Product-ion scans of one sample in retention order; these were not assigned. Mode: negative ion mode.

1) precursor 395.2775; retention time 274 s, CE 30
>20%: 96.9597,256.9961

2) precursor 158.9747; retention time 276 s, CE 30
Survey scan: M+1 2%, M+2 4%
>20%: 100.9332
<20%: 101.9333

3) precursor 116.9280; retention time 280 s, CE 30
>20%: 73.0292,116.9280
<20%: 99.0084,99.9253

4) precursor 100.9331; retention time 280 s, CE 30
>20%: 100.9332
<20%: 57.0344,59.0137,73.0292

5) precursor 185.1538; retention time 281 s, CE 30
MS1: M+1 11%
>20%: 185.1537
<20%: 185.1214,185.1975

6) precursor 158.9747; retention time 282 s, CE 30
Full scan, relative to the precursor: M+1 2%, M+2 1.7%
>20%: 100.9332
<20%: 101.9334

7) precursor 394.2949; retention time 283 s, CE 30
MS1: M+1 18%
>20%: 96.9597,256.9962
<20%: 116.0713,394.2946

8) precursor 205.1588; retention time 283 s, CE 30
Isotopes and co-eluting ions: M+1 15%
>20%: 205.1589
<20%: 164.0713

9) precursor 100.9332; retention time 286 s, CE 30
>20%: 100.9331
<20%: 57.0343,59.0136,73.0292

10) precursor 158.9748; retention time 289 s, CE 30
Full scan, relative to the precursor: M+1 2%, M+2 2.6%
>20%: 100.9332
<20%: 101.9333

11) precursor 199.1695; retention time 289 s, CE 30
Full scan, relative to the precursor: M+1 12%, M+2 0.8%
>20%: 199.1694
<20%: 156.8941

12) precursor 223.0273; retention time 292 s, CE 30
>20%: 223.0273
<20%: 74.9905,149.0088,206.9960

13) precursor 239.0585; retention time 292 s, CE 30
>20%: 223.0273
<20%: 91.0217,224.0278

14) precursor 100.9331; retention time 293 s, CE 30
>20%: 100.9332
<20%: 73.0292

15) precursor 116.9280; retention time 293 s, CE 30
>20%: 73.0292,116.9280
<20%: 99.0084,99.9254

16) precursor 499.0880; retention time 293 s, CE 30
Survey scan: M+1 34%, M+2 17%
>20%: 58.3455,59.0135,84.9390,214.7248,228.4985,238.2222

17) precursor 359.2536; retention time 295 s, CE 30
>20%: 359.2575
<20%: 52.8975,59.0137,222.2370,336.1813

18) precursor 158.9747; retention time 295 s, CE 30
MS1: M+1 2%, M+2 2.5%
>20%: 100.9332
<20%: 101.9334

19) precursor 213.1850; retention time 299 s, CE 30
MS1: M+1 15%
>20%: 213.1849
<20%: 180.8585

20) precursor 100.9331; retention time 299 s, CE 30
>20%: 100.9331
<20%: 73.0294

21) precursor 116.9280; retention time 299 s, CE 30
>20%: 73.0292,116.9281
<20%: 99.0084,99.9254

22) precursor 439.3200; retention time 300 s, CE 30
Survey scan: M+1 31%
>20%: 439.3195
<20%: 96.9596,98.9557,162.8928,301.0052

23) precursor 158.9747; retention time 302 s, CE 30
>20%: 100.9332
<20%: 101.9333

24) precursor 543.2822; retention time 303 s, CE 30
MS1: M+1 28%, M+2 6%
>20%: 543.2811
<20%: 96.9597,439.3198,440.3244,483.3097

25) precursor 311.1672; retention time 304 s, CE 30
>20%: 311.1674
<20%: 183.0114

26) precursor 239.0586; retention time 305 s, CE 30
>20%: 223.0273
<20%: 91.0217,224.0279

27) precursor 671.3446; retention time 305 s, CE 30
>20%: 78.9587,96.9597,152.9951,255.2317,279.2315,391.2234,671.3408
<20%: 96.9688,241.2162,256.2351,392.2268,409.2340,415.2230,533.2037

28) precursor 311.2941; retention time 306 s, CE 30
>20%: 311.2938
<20%: 183.0114

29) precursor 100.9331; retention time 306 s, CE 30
>20%: 100.9332
<20%: 99.9255

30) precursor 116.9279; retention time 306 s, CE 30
>20%: 116.9280
<20%: 73.0292,99.0084,99.9253

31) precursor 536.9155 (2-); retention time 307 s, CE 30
>20%: 122.9860,130.9678,153.0183,165.7255,243.1972,255.2323,277.2188,281.2495,293.2116,536.9102

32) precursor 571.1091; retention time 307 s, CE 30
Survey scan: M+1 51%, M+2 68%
>20%: 61.9882,70.0141,96.9600,180.1135

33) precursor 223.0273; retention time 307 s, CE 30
>20%: 223.0273
<20%: 74.9906,149.0088,206.9964

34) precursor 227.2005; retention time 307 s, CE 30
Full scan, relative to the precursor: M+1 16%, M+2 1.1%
>20%: 227.2006
<20%: 227.2467,227.2596

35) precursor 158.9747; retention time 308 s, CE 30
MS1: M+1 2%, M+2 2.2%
>20%: 100.9332
<20%: 101.9333

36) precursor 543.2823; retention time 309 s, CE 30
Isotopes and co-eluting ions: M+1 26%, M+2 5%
>20%: 543.2819
<20%: 61.9881,96.9597

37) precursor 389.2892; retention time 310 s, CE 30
>20%: 130.0867

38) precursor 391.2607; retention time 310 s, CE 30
>20%: 130.0867
<20%: 131.0904

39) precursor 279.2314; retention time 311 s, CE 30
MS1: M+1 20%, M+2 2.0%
>20%: 279.2316
<20%: 279.1514,279.3126

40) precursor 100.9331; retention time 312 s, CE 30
>20%: 100.9332
<20%: 99.9255

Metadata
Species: Medicago sativa (alfalfa silage)
MS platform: Thermo Orbitrap Exploris 120
Study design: Alfalfa silage was prepared with or without a Lactiplantibacillus plantarum BX62 inoculant and analysed by untargeted metabolomics. The study asks whether inoculation changes silage flavonoid content, which is linked to higher milk fat in goats fed the silage.
Material: alfalfa silage
Treatment: no inoculation (water spray control)
Method: negative mode
Sample: chromatography: Reversed phase; Phenomenex Kinetex HILIC (50 x 2.1 mm, 2.6 μm); factor: No inoculation
Study: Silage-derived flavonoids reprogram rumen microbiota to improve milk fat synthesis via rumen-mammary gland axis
